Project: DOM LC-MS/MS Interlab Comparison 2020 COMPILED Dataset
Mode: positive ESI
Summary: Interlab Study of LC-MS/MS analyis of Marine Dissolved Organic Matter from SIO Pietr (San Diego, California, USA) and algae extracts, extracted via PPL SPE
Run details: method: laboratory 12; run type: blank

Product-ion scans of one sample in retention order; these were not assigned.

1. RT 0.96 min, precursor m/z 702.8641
90.977 (497)
158.964 (482)
226.952 (999)
227.955 (20)
294.939 (55)
362.927 (211)
430.915 (68)

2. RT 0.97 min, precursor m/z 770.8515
90.977 (470)
158.964 (485)
226.952 (999)
227.955 (23)
294.940 (54)
362.927 (242)
430.915 (139)
431.916 (11)
498.901 (18)

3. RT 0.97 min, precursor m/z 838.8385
90.977 (359)
158.964 (392)
226.952 (999)
227.955 (23)
294.939 (63)
362.926 (274)
430.914 (225)
431.917 (11)
498.901 (40)
566.887 (19)

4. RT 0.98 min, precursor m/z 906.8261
90.977 (342)
158.964 (378)
226.952 (999)
227.954 (20)
294.939 (53)
362.926 (279)
430.914 (268)
431.915 (11)
498.901 (54)
566.892 (27)
634.874 (12)

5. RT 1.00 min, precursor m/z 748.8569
90.977 (999)
158.964 (519)
204.957 (166)
205.958 (17)
226.951 (855)
272.944 (539)
273.946 (60)
294.938 (19)
340.932 (126)
341.934 (15)
362.927 (58)
408.919 (193)
409.921 (29)
476.904 (19)

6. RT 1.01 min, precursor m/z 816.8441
80.949 (113)
82.946 (36)
90.977 (884)
158.964 (477)
204.956 (100)
216.924 (71)
226.952 (999)
272.944 (441)
273.947 (63)
288.923 (47)
340.932 (121)
362.926 (108)
408.920 (281)
476.909 (36)

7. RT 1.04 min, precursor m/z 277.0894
74.982 (11)
80.949 (290)
82.946 (137)
124.897 (30)
259.117 (25)
277.089 (999)

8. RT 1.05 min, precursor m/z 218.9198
80.949 (398)
82.946 (999)
90.977 (305)
111.045 (155)
112.048 (105)
130.058 (89)
149.012 (250)
155.070 (108)
156.074 (350)
167.023 (92)
174.084 (297)
177.007 (134)
194.944 (65)
195.888 (90)

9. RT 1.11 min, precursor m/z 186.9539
82.066 (77)
88.022 (26)
104.901 (267)
105.902 (32)
122.912 (29)
124.112 (40)
136.076 (48)
158.932 (26)
163.938 (379)
168.102 (827)
169.106 (137)
180.952 (62)
181.948 (999)
182.949 (105)

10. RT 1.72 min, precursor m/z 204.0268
57.071 (15)
139.982 (14)
149.023 (40)
153.016 (24)
163.000 (20)
171.026 (141)
173.006 (26)
181.011 (999)
182.011 (40)
182.990 (112)
195.027 (10)
199.021 (18)
204.027 (18)

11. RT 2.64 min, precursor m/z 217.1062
55.055 (55)
83.050 (79)
89.024 (21)
89.060 (70)
101.060 (86)
111.044 (291)
127.076 (27)
129.055 (147)
155.070 (507)
156.074 (30)
173.081 (432)
174.084 (28)
199.097 (47)
217.105 (999)

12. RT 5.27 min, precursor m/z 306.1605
82.066 (164)
83.069 (74)
105.034 (85)
106.037 (61)
108.081 (30)
109.084 (22)
119.050 (27)
120.053 (22)
150.091 (52)
151.094 (47)
182.117 (701)
183.121 (999)
184.123 (167)
306.160 (315)

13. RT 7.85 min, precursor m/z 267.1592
95.086 (343)
107.086 (284)
109.065 (628)
109.102 (280)
111.044 (246)
113.060 (331)
119.086 (257)
121.101 (477)
123.081 (999)
133.101 (249)
163.112 (335)
169.086 (705)
209.117 (640)
267.157 (534)

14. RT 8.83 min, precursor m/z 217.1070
55.055 (108)
83.050 (169)
89.060 (124)
101.060 (158)
111.044 (421)
127.075 (61)
129.055 (319)
153.937 (54)
155.070 (999)
159.117 (61)
173.081 (752)
175.112 (97)
199.096 (73)
217.106 (727)

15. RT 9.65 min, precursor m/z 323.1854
57.071 (607)
95.086 (462)
97.065 (381)
107.086 (394)
109.065 (441)
109.102 (540)
113.060 (370)
121.102 (408)
123.081 (999)
137.096 (508)
179.106 (370)
239.128 (336)
295.190 (648)
323.183 (672)

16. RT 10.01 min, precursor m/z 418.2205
91.055 (21)
92.058 (10)
97.065 (15)
99.045 (13)
107.086 (11)
109.102 (16)
119.086 (999)
120.089 (680)
121.093 (187)
123.081 (19)
133.065 (16)

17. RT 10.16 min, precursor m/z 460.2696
83.086 (49)
95.086 (70)
97.065 (78)
99.044 (64)
101.060 (48)
107.086 (100)
109.102 (67)
113.060 (63)
119.086 (999)
120.089 (48)
123.081 (101)
135.080 (272)
137.096 (48)
415.211 (62)

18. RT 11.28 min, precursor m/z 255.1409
83.061 (37)
91.033 (45)
108.056 (18)
125.082 (16)
156.059 (11)
198.081 (999)
199.084 (195)
200.076 (66)
